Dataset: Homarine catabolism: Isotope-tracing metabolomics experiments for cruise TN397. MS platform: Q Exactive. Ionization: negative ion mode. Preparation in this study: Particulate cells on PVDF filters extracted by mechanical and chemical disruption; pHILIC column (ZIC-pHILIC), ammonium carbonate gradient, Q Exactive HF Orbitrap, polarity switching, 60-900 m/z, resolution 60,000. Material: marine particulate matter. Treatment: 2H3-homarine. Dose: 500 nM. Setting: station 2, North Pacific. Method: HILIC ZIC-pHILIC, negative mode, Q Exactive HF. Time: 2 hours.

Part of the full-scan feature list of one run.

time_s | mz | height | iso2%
274 | 176.0823 | 7.2e4 | -
274 | 243.0999 | 7.1e4 | -
274 | 230.1046 | 6.2e4 | -
274 | 178.0615 | 6.2e4 | -
274 | 159.0304 | 6.2e4 | -
274 | 179.0568 | 6.0e4 | -
274 | 193.0726 | 5.8e4 | -
274 | 176.0572 | 5.7e4 | -
274 | 123.0302 | 5.5e4 | -
274 | 151.0504 | 5.1e4 | -
274 | 164.0652 | 4.9e4 | -
275 | 61.0017 | 1.9e5 | -
275 | 249.0981 | 1.4e5 | -
275 | 134.0589 | 9.6e4 | -
275 | 96.0443 | 7.7e4 | -
275 | 66.0166 | 5.2e4 | -
275 | 79.9562 | 4.7e4 | -
277 | 211.0734 | 7.0e4 | -
277 | 336.3277 | 6.5e4 | -
278 | 239.1400 | 9.7e4 | -
278 | 128.0343 | 6.1e4 | -
278 | 78.9656 | 5.0e4 | -
278 | 113.0234 | 4.8e4 | -
279 | 61.0269 | 1.1e5 | -
280 | 199.1700 | 6.7e4 | -
280 | 221.1547 | 5.4e4 | -
282 | 139.0616 | 4.4e4 | -
283 | 150.0300 | 1.1e5 | -
283 | 117.0447 | 9.1e4 | -
283 | 119.0479 | 7.7e4 | -
283 | 201.0889 | 7.4e4 | -
283 | 237.0892 | 6.3e4 | -
283 | 222.9699 | 5.3e4 | -
283 | 227.1048 | 5.0e4 | -
284 | 179.0569 | 7.8e4 | -
284 | 105.9824 | 7.1e4 | -
284 | 228.0888 | 6.7e4 | -
284 | 152.0821 | 6.2e4 | -
284 | 218.1046 | 5.0e4 | -
284 | 137.0711 | 4.9e4 | -
285 | 76.9868 | 3.7e5 | -
285 | 144.0558 | 2.3e5 | -
285 | 198.0781 | 1.8e5 | -
285 | 108.0385 | 1.5e5 | -
285 | 173.0461 | 1.3e5 | -
285 | 98.0348 | 1.3e5 | -
285 | 61.0045 | 1.2e5 | -
285 | 185.0827 | 1.2e5 | -
285 | 203.0932 | 1.1e5 | -
285 | 169.0513 | 8.3e4 | -
285 | 176.0823 | 7.8e4 | -
285 | 241.0845 | 5.5e4 | -
285 | 172.0703 | 4.8e4 | -
285 | 182.0466 | 4.6e4 | -
286 | 149.0824 | 8.2e4 | -
286 | 80.0242 | 7.2e4 | -
286 | 124.0588 | 6.0e4 | -
286 | 126.0663 | 5.2e4 | -
287 | 61.0430 | 5.4e4 | -
287 | 229.0844 | 4.5e4 | -
287 | 164.0710 | 4.0e5 | -
287 | 235.1212 | 1.1e5 | -
287 | 134.0544 | 5.7e4 | -
287 | 131.0434 | 4.9e4 | -
288 | 61.9981 | 1.4e5 | -
289 | 248.7662 | 7.9e4 | -
289 | 211.9119 | 4.8e4 | -
290 | 90.0265 | 6.3e4 | -
290 | 249.1834 | 5.0e4 | -
291 | 249.1778 | 7.3e4 | -
292 | 82.9598 | 7.2e4 | -
293 | 112.0142 | 7.2e4 | -
293 | 171.1383 | 5.9e4 | -
294 | 93.0194 | 1.1e5 | -
294 | 214.0805 | 7.8e4 | -
294 | 61.9695 | 6.6e4 | -
294 | 88.0393 | 5.6e4 | -
294 | 235.9536 | 5.0e4 | -
296 | 93.0083 | 4.4e5 | -
296 | 116.0244 | 3.6e5 | -
296 | 174.0779 | 1.8e5 | -
296 | 76.0028 | 1.5e5 | -
296 | 119.0353 | 1.1e5 | -
296 | 93.0276 | 9.9e4 | -
296 | 196.0623 | 8.9e4 | -
296 | 96.0444 | 8.1e4 | -
296 | 96.0192 | 6.8e4 | -
296 | 61.0103 | 5.7e4 | -
296 | 108.0446 | 5.5e4 | -
296 | 106.0969 | 5.3e4 | -
297 | 66.0085 | 5.0e5 | -
297 | 76.9868 | 4.6e5 | -
297 | 68.0242 | 9.4e4 | -
297 | 187.0731 | 8.1e4 | -
297 | 61.0430 | 5.8e4 | -
297 | 112.9982 | 1.5e5 | -
297 | 93.0196 | 7.6e4 | -
297 | 154.9466 | 6.1e4 | -
298 | 93.0334 | 2.9e5 | -
298 | 210.0592 | 1.4e5 | -
298 | 61.0263 | 9.1e4 | -
298 | 157.0113 | 6.0e4 | -
298 | 115.0026 | 4.6e4 | -
299 | 80.0106 | 4.8e4 | -
301 | 266.0896 | 9.2e4 | -
303 | 61.0264 | 8.6e4 | -
304 | 61.0042 | 1.3e5 | -
304 | 61.0271 | 1.0e5 | -
305 | 87.0440 | 4.3e5 | -
305 | 76.9868 | 4.2e5 | -
305 | 85.0031 | 5.3e4 | -
305 | 103.0291 | 4.8e4 | -
305 | 306.0692 | 4.3e4 | -
306 | 79.9562 | 1.8e5 | -
307 | 139.0504 | 7.1e4 | -
307 | 100.0029 | 6.5e4 | -
307 | 168.0494 | 1.5e5 | -
307 | 61.9981 | 1.3e5 | -
307 | 249.1778 | 5.8e4 | -
308 | 95.9831 | 5.7e4 | -
308 | 239.1128 | 5.5e4 | -
309 | 141.0006 | 8.1e4 | -
309 | 268.9463 | 7.4e4 | -
309 | 61.0080 | 5.1e4 | -
311 | 83.0433 | 4.6e4 | -
313 | 95.9790 | 5.7e5 | -
314 | 293.1763 | 8.0e4 | -
314 | 116.9334 | 5.8e4 | -
314 | 243.0999 | 5.1e4 | -
314 | 222.9699 | 4.5e4 | -
315 | 132.0387 | 6.1e4 | -
315 | 143.0353 | 5.3e4 | -
316 | 100.0029 | 4.9e4 | -
317 | 137.0710 | 4.7e4 | -
317 | 80.0107 | 4.6e4 | -
317 | 117.0546 | 4.4e4 | -
317 | 191.0570 | 4.4e4 | -
317 | 197.0423 | 8.1e4 | -
317 | 61.0101 | 5.7e4 | -
318 | 74.9896 | 9.0e4 | -
318 | 159.0767 | 6.0e4 | -
318 | 227.1049 | 5.8e4 | -
318 | 306.0689 | 5.1e4 | -
319 | 99.0553 | 4.6e4 | -
320 | 146.0463 | 7.5e4 | -
320 | 196.0624 | 6.8e4 | -
320 | 61.0430 | 5.3e4 | -
320 | 172.0703 | 4.6e4 | -
320 | 103.0291 | 4.4e4 | -
321 | 61.0049 | 1.3e5 | -
321 | 93.9998 | 6.0e4 | -
321 | 473.2832 | 5.5e4 | -
323 | 116.9275 | 2.3e5 | -
323 | 207.0659 | 7.0e4 | -
323 | 116.0344 | 4.3e4 | -
324 | 61.0166 | 5.6e5 | -
324 | 238.1277 | 6.5e4 | -
324 | 95.9831 | 5.3e4 | -
325 | 213.0731 | 6.2e4 | -
325 | 80.0106 | 5.0e4 | -
327 | 61.0175 | 3.9e5 | -
327 | 61.0266 | 9.2e4 | -
327 | 78.9657 | 8.0e4 | -
327 | 230.1048 | 5.9e4 | -
327 | 199.1699 | 5.8e4 | -
327 | 187.0731 | 5.5e4 | -
327 | 114.0550 | 5.0e4 | -
328 | 93.0195 | 4.9e4 | -
328 | 227.2019 | 4.5e4 | -
330 | 61.0054 | 9.2e4 | -
330 | 176.0934 | 6.3e4 | -
331 | 261.1094 | 5.5e4 | -
332 | 76.9868 | 4.4e5 | -
332 | 61.0359 | 1.1e5 | -
332 | 237.0891 | 6.0e4 | -
333 | 311.1691 | 4.8e4 | -
334 | 115.0059 | 5.8e4 | -
335 | 82.9598 | 7.1e4 | -
335 | 100.0030 | 5.9e4 | -
335 | 107.0604 | 4.8e4 | -
336 | 119.0434 | 5.8e4 | -
337 | 116.9334 | 5.6e4 | -
338 | 101.0345 | 6.5e4 | -
338 | 85.0031 | 4.4e4 | -
339 | 194.9055 | 7.3e4 | -
339 | 88.0027 | 5.9e4 | -
339 | 189.0889 | 4.6e4 | -
339 | 160.0702 | 4.5e4 | -
340 | 133.0591 | 1.2e5 | -
340 | 96.0444 | 6.4e4 | -
340 | 123.0299 | 5.4e4 | -
341 | 134.0462 | 2.1e5 | -
341 | 237.0895 | 6.0e4 | -
341 | 117.9276 | 5.2e4 | -
342 | 139.0615 | 4.5e4 | -
343 | 152.0016 | 4.9e4 | -
346 | 172.9573 | 2.9e5 | -
346 | 157.0114 | 5.5e4 | -
347 | 235.9537 | 5.4e4 | -
349 | 61.0102 | 5.8e4 | -
349 | 119.0434 | 5.6e4 | -
349 | 473.2835 | 4.7e4 | -
349 | 121.0397 | 2.3e5 | -
349 | 198.0781 | 1.9e5 | -
349 | 146.0352 | 1.2e5 | -
349 | 101.0233 | 1.1e5 | -
349 | 174.0666 | 9.7e4 | -
349 | 169.0513 | 7.2e4 | -
349 | 137.0540 | 6.3e4 | -
350 | 157.0512 | 5.8e5 | -
350 | 159.0669 | 5.7e5 | -
350 | 76.9868 | 5.7e5 | -
350 | 138.0664 | 5.6e5 | -
350 | 135.0667 | 4.8e5 | -
350 | 108.0556 | 4.7e5 | -
350 | 171.0669 | 4.4e5 | -
350 | 65.9974 | 4.4e5 | -
350 | 186.0780 | 4.3e5 | -
350 | 175.0619 | 4.0e5 | -
350 | 134.0714 | 4.0e5 | -
350 | 108.0192 | 3.9e5 | -
350 | 162.0666 | 3.8e5 | -
350 | 189.0777 | 3.7e5 | -
350 | 69.0082 | 3.6e5 | -
350 | 149.0460 | 3.5e5 | -
350 | 177.0776 | 3.4e5 | -
350 | 172.0622 | 3.2e5 | -
350 | 161.0462 | 3.1e5 | -
350 | 99.0189 | 3.0e5 | -
350 | 125.0346 | 2.9e5 | -
350 | 160.0621 | 2.9e5 | -
350 | 162.0778 | 2.8e5 | -
350 | 84.0192 | 2.8e5 | -
350 | 112.0397 | 2.6e5 | -
350 | 84.0079 | 2.4e5 | -
350 | 123.0666 | 2.4e5 | -
350 | 98.0348 | 2.3e5 | -
350 | 225.0892 | 2.1e5 | -
350 | 94.0399 | 2.1e5 | -
350 | 104.0243 | 2.1e5 | -
350 | 184.0623 | 2.0e5 | -
350 | 202.0731 | 1.9e5 | -
350 | 94.0035 | 1.8e5 | -
350 | 133.0398 | 1.8e5 | -
350 | 179.0568 | 1.8e5 | -
350 | 119.0241 | 1.8e5 | -
350 | 112.0506 | 1.8e5 | -
350 | 187.0619 | 1.8e5 | -
350 | 117.0196 | 1.8e5 | -
350 | 174.0779 | 1.7e5 | -
350 | 119.0479 | 1.7e5 | -
350 | 200.0938 | 1.7e5 | -
350 | 140.0456 | 1.6e5 | -
350 | 61.0044 | 1.6e5 | -
350 | 158.0465 | 1.6e5 | -
350 | 148.0621 | 1.6e5 | -
350 | 127.0503 | 1.6e5 | -
350 | 185.0827 | 1.6e5 | -
350 | 146.0463 | 1.6e5 | -
350 | 137.0460 | 1.5e5 | -
350 | 204.0887 | 1.5e5 | -
350 | 151.0617 | 1.5e5 | -
350 | 160.0509 | 1.5e5 | -
350 | 216.0888 | 1.5e5 | -
350 | 80.0243 | 1.4e5 | -
350 | 152.0458 | 1.4e5 | -
350 | 191.0934 | 1.3e5 | -
350 | 139.0504 | 1.3e5 | -
350 | 85.0396 | 1.3e5 | -
350 | 178.0616 | 1.3e5 | -
350 | 164.0459 | 1.2e5 | -
350 | 164.0822 | 1.2e5 | -
350 | 188.0572 | 1.2e5 | -
350 | 149.0825 | 1.1e5 | -
350 | 115.0502 | 1.1e5 | -
350 | 110.0713 | 1.1e5 | -
350 | 126.0663 | 1.1e5 | -
350 | 164.0571 | 1.0e5 | -
350 | 176.0824 | 1.0e5 | -
350 | 192.0887 | 1.0e5 | -
350 | 203.0935 | 9.9e4 | -
350 | 93.0195 | 9.9e4 | -
350 | 139.0615 | 9.3e4 | -
350 | 125.0710 | 9.3e4 | -
350 | 213.0731 | 9.2e4 | -
350 | 150.0300 | 9.1e4 | -
350 | 210.0783 | 8.9e4 | -
350 | 137.0711 | 8.6e4 | -
350 | 61.0269 | 8.5e4 | -
350 | 176.0935 | 8.4e4 | -
350 | 201.0890 | 8.3e4 | -
350 | 152.0821 | 8.3e4 | -
350 | 218.1045 | 8.1e4 | -
350 | 126.0299 | 8.1e4 | -
350 | 231.1000 | 8.1e4 | -
350 | 193.0726 | 7.9e4 | -
350 | 154.0614 | 7.9e4 | -
350 | 215.1046 | 7.9e4 | -
350 | 228.0889 | 7.7e4 | -
350 | 159.0304 | 7.7e4 | -
350 | 77.9684 | 7.6e4 | -
350 | 227.1048 | 7.4e4 | -
350 | 196.0624 | 7.4e4 | -
350 | 100.0029 | 7.2e4 | -
350 | 200.0573 | 7.2e4 | -
350 | 223.0736 | 7.2e4 | -
350 | 180.0774 | 6.9e4 | -
350 | 227.0779 | 6.6e4 | -
350 | 176.0573 | 6.3e4 | -
350 | 243.0999 | 6.1e4 | -
350 | 191.0570 | 5.7e4 | -
350 | 229.0844 | 5.7e4 | -
350 | 171.1384 | 5.6e4 | -
350 | 114.0550 | 5.6e4 | -
350 | 116.0343 | 5.2e4 | -
350 | 162.0301 | 5.0e4 | -
351 | 165.0775 | 1.6e5 | -
351 | 188.0934 | 1.5e5 | -
351 | 114.0186 | 1.4e5 | -
351 | 139.9372 | 7.7e4 | -
351 | 211.0734 | 6.3e4 | -
351 | 189.0888 | 6.1e4 | -
352 | 134.0462 | 1.9e5 | -
352 | 129.0297 | 5.0e4 | -
353 | 115.0754 | 2.4e5 | -
353 | 336.3276 | 6.8e4 | -
353 | 221.1545 | 6.4e4 | -
353 | 129.0548 | 5.3e4 | -
354 | 61.0360 | 1.1e5 | -
354 | 140.9854 | 7.9e4 | -
354 | 99.0553 | 7.8e4 | -
355 | 141.0659 | 5.1e4 | -
355 | 227.2016 | 4.9e4 | -
356 | 235.9535 | 5.3e4 | -
357 | 248.7665 | 5.8e4 | -
358 | 155.0355 | 9.1e4 | -
358 | 117.0448 | 8.7e4 | -
359 | 122.0349 | 4.8e5 | -
359 | 61.0048 | 1.0e5 | -
359 | 176.0572 | 7.1e4 | -
359 | 151.0505 | 5.6e4 | -
359 | 230.1047 | 4.5e4 | -
359 | 152.0379 | 5.6e4 | -
360 | 96.9687 | 4.5e5 | -
360 | 249.0980 | 4.8e4 | -
361 | 82.0286 | 4.3e5 | -
361 | 61.0079 | 4.6e4 | -
363 | 137.9396 | 3.7e5 | -
363 | 123.0301 | 5.0e4 | -
365 | 154.0866 | 1.1e5 | -
365 | 94.0035 | 1.1e5 | -
365 | 134.0544 | 6.9e4 | -
365 | 201.0890 | 5.4e4 | -
365 | 187.0980 | 4.7e4 | -
365 | 157.0114 | 4.7e4 | -
365 | 170.0465 | 4.6e4 | -
366 | 61.0269 | 9.2e4 | -
366 | 61.0102 | 5.1e4 | -
366 | 248.7659 | 4.9e4 | -
366 | 239.1128 | 4.4e4 | -
367 | 112.0505 | 7.2e4 | -
372 | 91.0389 | 3.4e5 | -
372 | 140.0616 | 7.9e4 | -
372 | 116.0343 | 7.8e4 | -
372 | 109.9409 | 6.7e4 | -
372 | 83.0433 | 6.1e4 | -
372 | 137.0539 | 5.9e4 | -
372 | 105.9823 | 4.9e4 | -
372 | 114.9352 | 9.1e4 | -
372 | 137.0429 | 5.6e4 | -
372 | 152.0015 | 5.3e4 | -
373 | 61.0045 | 1.4e5 | -
373 | 132.0194 | 4.8e4 | -
374 | 111.0553 | 4.4e5 | -
374 | 115.0048 | 5.1e4 | -
374 | 114.0550 | 5.1e4 | -
374 | 126.0662 | 4.5e4 | -
375 | 159.0767 | 9.1e4 | -
375 | 159.0302 | 6.4e4 | -
376 | 116.9333 | 5.0e4 | -
376 | 222.9698 | 4.3e4 | -
377 | 117.0197 | 8.7e4 | -
377 | 251.0786 | 7.5e4 | -
377 | 110.0713 | 4.8e4 | -
378 | 237.1244 | 3.8e5 | -
378 | 172.0067 | 2.1e5 | -
378 | 95.0682 | 7.3e4 | -
378 | 229.0841 | 4.3e4 | -
379 | 136.0394 | 5.0e5 | -
379 | 61.9981 | 1.6e5 | -
379 | 61.0078 | 5.3e4 | -
380 | 126.0299 | 6.8e4 | -
381 | 92.0494 | 1.3e5 | -
381 | 61.0365 | 5.9e4 | -
382 | 122.0349 | 5.1e5 | -
382 | 107.0369 | 1.5e5 | -
382 | 213.0888 | 1.3e5 | -
382 | 158.0716 | 1.1e5 | -
382 | 187.0732 | 8.2e4 | -
382 | 143.0353 | 7.8e4 | -
